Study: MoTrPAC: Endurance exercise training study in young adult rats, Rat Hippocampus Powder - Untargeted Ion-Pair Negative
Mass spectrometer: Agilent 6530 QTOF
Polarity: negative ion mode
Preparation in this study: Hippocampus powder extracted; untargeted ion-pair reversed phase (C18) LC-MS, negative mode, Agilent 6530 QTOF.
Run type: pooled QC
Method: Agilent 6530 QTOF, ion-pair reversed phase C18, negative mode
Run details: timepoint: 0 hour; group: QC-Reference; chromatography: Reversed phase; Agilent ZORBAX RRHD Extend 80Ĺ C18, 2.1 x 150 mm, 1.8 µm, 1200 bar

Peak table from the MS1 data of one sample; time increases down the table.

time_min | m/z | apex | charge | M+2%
15.91 | 305.023 | 1.3e3 | - | -
15.91 | 568.315 | 1.3e3 | - | -
15.91 | 1124.209 | 1.2e3 | - | -
15.91 | 487.161 | 1.2e3 | - | -
15.91 | 528.474 | 1.1e3 | - | -
15.91 | 450.298 | 1.0e3 | - | -
15.91 | 636.238 | 1.0e3 | - | -
15.93 | 634.490 | 3.0e3 | - | -
15.93 | 990.177 | 2.7e3 | 1 | -
15.93 | 680.973 | 1.8e3 | - | -
15.93 | 328.198 | 1.4e3 | - | -
15.93 | 1012.186 | 1.4e3 | - | -
15.93 | 499.368 | 1.1e3 | - | -
15.94 | 647.291 | 2.9e3 | 1 | -
15.94 | 667.625 | 2.5e3 | - | -
15.94 | 552.351 | 2.4e3 | 1 | -
15.94 | 1075.153 | 2.1e3 | - | -
15.94 | 516.966 | 1.8e3 | - | -
15.94 | 732.270 | 1.6e3 | - | -
15.94 | 848.546 | 1.5e3 | - | -
15.94 | 1160.130 | 1.2e3 | - | -
15.94 | 1051.518 | 1.1e3 | - | -
15.94 | 480.928 | 9.5e2 | - | -
15.96 | 562.356 | 3.4e3 | - | -
15.96 | 644.317 | 3.0e3 | 1 | -
15.96 | 1173.630 | 2.8e3 | 1 | -
15.96 | 834.531 | 1.6e3 | 1 | -
15.96 | 913.592 | 1.3e3 | - | -
15.96 | 760.001 | 1.0e3 | - | -
15.96 | 1085.676 | 1.0e3 | - | -
15.98 | 1088.653 | 3.2e3 | 1 | -
15.98 | 834.336 | 3.2e3 | 1 | -
15.98 | 831.362 | 3.1e3 | 1 | -
15.98 | 523.328 | 2.6e3 | 1 | -
15.98 | 1187.745 | 1.9e3 | 1 | -
15.98 | 828.388 | 1.7e3 | - | -
15.98 | 610.407 | 1.5e3 | - | -
15.98 | 919.311 | 1.4e3 | 1 | -
15.98 | 668.442 | 1.1e3 | - | -
15.98 | 789.442 | 1.0e3 | - | -
15.98 | 1089.268 | 9.8e2 | - | -
15.98 | 802.595 | 9.7e2 | 1 | -
15.98 | 441.250 | 9.5e2 | - | -
15.98 | 1004.290 | 9.5e2 | - | -
15.99 | 837.310 | 3.5e3 | 1 | -
15.99 | 1190.720 | 3.2e3 | 1 | -
15.99 | 143.992 | 3.0e3 | - | -
15.99 | 922.288 | 2.2e3 | - | -
15.99 | 758.533 | 1.8e3 | 1 | -
15.99 | 559.337 | 1.5e3 | 1 | -
15.99 | 545.282 | 1.5e3 | - | -
15.99 | 913.363 | 1.3e3 | - | -
15.99 | 916.340 | 1.2e3 | - | -
15.99 | 816.615 | 9.7e2 | - | -
15.99 | 1007.266 | 9.6e2 | - | -
16.01 | 355.264 | 3.6e3 | - | -
16.01 | 293.249 | 3.5e3 | - | -
16.01 | 1030.558 | 2.3e3 | - | -
16.01 | 637.469 | 1.6e3 | - | -
16.03 | 587.529 | 2.0e3 | - | -
16.03 | 1001.842 | 1.4e3 | 1 | -
16.03 | 1033.531 | 1.2e3 | 1 | -
16.03 | 836.552 | 1.2e3 | - | -
16.04 | 549.344 | 3.7e3 | 1 | -
16.04 | 1141.800 | 2.3e3 | 1 | -
16.04 | 665.472 | 1.7e3 | 1 | -
16.04 | 398.176 | 1.5e3 | - | -
16.04 | 927.266 | 1.4e3 | - | -
16.04 | 663.506 | 1.3e3 | - | -
16.04 | 910.616 | 1.1e3 | - | -
16.04 | 664.504 | 1.0e3 | - | -
16.04 | 1115.534 | 9.7e2 | - | -
16.06 | 948.554 | 2.7e3 | 1 | -
16.06 | 1027.580 | 2.5e3 | 1 | -
16.06 | 414.359 | 2.2e3 | - | -
16.06 | 1089.899 | 2.2e3 | 1 | -
16.06 | 923.864 | 2.2e3 | 1 | -
16.06 | 595.540 | 2.0e3 | 1 | -
16.06 | 702.640 | 1.9e3 | 1 | -
16.06 | 823.623 | 1.7e3 | - | -
16.06 | 1024.604 | 1.6e3 | - | -
16.06 | 864.443 | 1.5e3 | 1 | -
16.06 | 630.391 | 1.5e3 | - | -
16.06 | 509.396 | 1.5e3 | - | -
16.06 | 355.158 | 1.4e3 | - | -
16.06 | 861.469 | 1.3e3 | - | -
16.06 | 1171.901 | 1.3e3 | 1 | -
16.06 | 595.397 | 1.2e3 | - | -
16.06 | 627.413 | 1.1e3 | - | -
16.06 | 545.489 | 9.8e2 | - | -
16.08 | 779.466 | 3.8e3 | 1 | -
16.08 | 978.659 | 2.3e3 | - | -
16.08 | 703.410 | 2.1e3 | - | -
16.08 | 896.660 | 2.0e3 | 1 | -
16.08 | 668.223 | 2.0e3 | 1 | -
16.08 | 671.198 | 1.8e3 | - | -
16.08 | 1057.683 | 1.7e3 | - | -
16.08 | 867.418 | 1.3e3 | - | -
16.08 | 687.541 | 1.3e3 | - | -
16.08 | 1031.558 | 1.1e3 | - | -
16.08 | 1060.661 | 1.1e3 | - | -
16.08 | 542.514 | 1.1e3 | - | -
16.08 | 870.391 | 1.0e3 | - | -
16.08 | 952.394 | 1.0e3 | - | -
16.08 | 595.144 | 1.0e3 | - | -
16.09 | 510.166 | 2.6e3 | - | -
16.09 | 785.414 | 2.4e3 | 1 | -
16.09 | 592.169 | 2.3e3 | - | -
16.09 | 665.248 | 2.0e3 | - | -
16.09 | 608.395 | 2.0e3 | 1 | -
16.09 | 674.172 | 2.0e3 | - | -
16.09 | 506.422 | 1.5e3 | - | -
16.09 | 323.220 | 1.0e3 | - | -
16.09 | 115.921 | 9.7e2 | - | -
16.11 | 611.369 | 2.3e3 | - | -
16.13 | 726.452 | 3.4e3 | - | -
16.14 | 1108.851 | 3.8e3 | 1 | -
16.14 | 854.627 | 3.6e3 | 1 | -
16.14 | 971.594 | 2.5e3 | - | -
16.14 | 805.476 | 1.3e3 | - | -
16.14 | 732.454 | 1.1e3 | 1 | -
16.14 | 936.634 | 1.1e3 | - | -
16.16 | 613.525 | 2.9e3 | 1 | -
16.16 | 532.438 | 2.2e3 | - | -
16.16 | 968.620 | 2.1e3 | - | -
16.16 | 922.422 | 2.1e3 | - | -
16.16 | 1190.853 | 2.0e3 | 1 | 32
16.16 | 685.520 | 2.0e3 | 1 | -
16.16 | 1139.709 | 1.1e3 | - | -
16.16 | 498.246 | 1.1e3 | - | -
16.16 | 100.935 | 9.6e2 | - | -
16.18 | 1193.963 | 3.7e3 | 1 | -
16.18 | 646.429 | 3.5e3 | 1 | -
16.18 | 1056.707 | 3.4e3 | 1 | 28
16.18 | 381.175 | 3.0e3 | 1 | -
16.18 | 754.672 | 2.8e3 | 1 | -
16.18 | 720.480 | 2.7e3 | 1 | -
16.18 | 799.510 | 2.6e3 | 1 | -
16.18 | 691.265 | 2.0e3 | - | -
16.18 | 802.485 | 1.8e3 | 1 | -
16.18 | 535.412 | 1.7e3 | - | -
16.18 | 495.300 | 1.3e3 | - | -
16.18 | 1103.745 | 1.3e3 | 1 | -
16.18 | 317.226 | 1.3e3 | - | -
16.18 | 467.154 | 1.3e3 | - | -
16.18 | 1136.739 | 1.3e3 | - | -
16.18 | 629.422 | 1.3e3 | - | -
16.18 | 280.159 | 1.1e3 | - | -
16.19 | 621.557 | 2.4e3 | 1 | -
16.19 | 400.149 | 1.9e3 | - | -
16.19 | 595.494 | 1.6e3 | - | -
16.19 | 571.506 | 1.3e3 | 1 | -
16.19 | 1026.199 | 1.3e3 | - | -
16.19 | 643.444 | 1.3e3 | - | -
16.19 | 883.709 | 1.1e3 | - | -
16.19 | 901.682 | 1.1e3 | - | -
16.21 | 837.446 | 3.5e3 | 1 | -
16.21 | 618.186 | 3.5e3 | - | -
16.21 | 703.161 | 2.1e3 | - | -
16.21 | 919.448 | 2.0e3 | 1 | -
16.21 | 913.500 | 1.8e3 | - | -
16.21 | 790.767 | 1.6e3 | - | -
16.21 | 429.210 | 1.6e3 | - | -
16.21 | 349.236 | 1.6e3 | - | -
16.21 | 761.423 | 1.0e3 | 1 | -
16.21 | 1004.426 | 1.0e3 | - | -
16.21 | 689.521 | 9.5e2 | 1 | -
16.23 | 536.182 | 3.4e3 | 1 | -
16.23 | 1138.708 | 2.3e3 | - | -
16.23 | 621.160 | 2.2e3 | - | -
16.23 | 447.262 | 2.1e3 | - | -
16.23 | 424.191 | 2.0e3 | - | -
16.23 | 788.140 | 1.9e3 | - | -
16.23 | 916.473 | 1.8e3 | 1 | -
16.23 | 466.159 | 1.6e3 | - | -
16.23 | 682.423 | 1.6e3 | - | -
16.23 | 713.565 | 1.5e3 | 1 | -
16.23 | 440.376 | 1.2e3 | - | -
16.23 | 1007.402 | 1.2e3 | - | -
16.23 | 762.599 | 1.0e3 | - | -
16.23 | 661.473 | 1.0e3 | - | -
16.24 | 949.883 | 2.8e3 | 1 | -
16.24 | 697.213 | 2.5e3 | 1 | -
16.24 | 840.421 | 1.3e3 | - | -
16.24 | 431.238 | 1.2e3 | - | -
16.24 | 706.138 | 1.2e3 | - | -
16.24 | 782.190 | 9.9e2 | - | -
16.26 | 694.239 | 2.3e3 | 1 | -
16.26 | 768.552 | 2.0e3 | - | -
16.26 | 700.188 | 1.8e3 | - | -
16.26 | 610.265 | 1.5e3 | - | -
16.26 | 1027.859 | 1.3e3 | 1 | -
16.26 | 736.225 | 1.2e3 | - | -
16.26 | 925.398 | 1.0e3 | - | -
16.26 | 776.243 | 1.0e3 | - | -
16.28 | 818.629 | 2.0e3 | 1 | -
16.28 | 889.204 | 1.7e3 | 1 | -
16.28 | 1059.158 | 1.2e3 | - | -
16.29 | 546.317 | 3.2e3 | 1 | -
16.29 | 974.181 | 1.7e3 | - | -
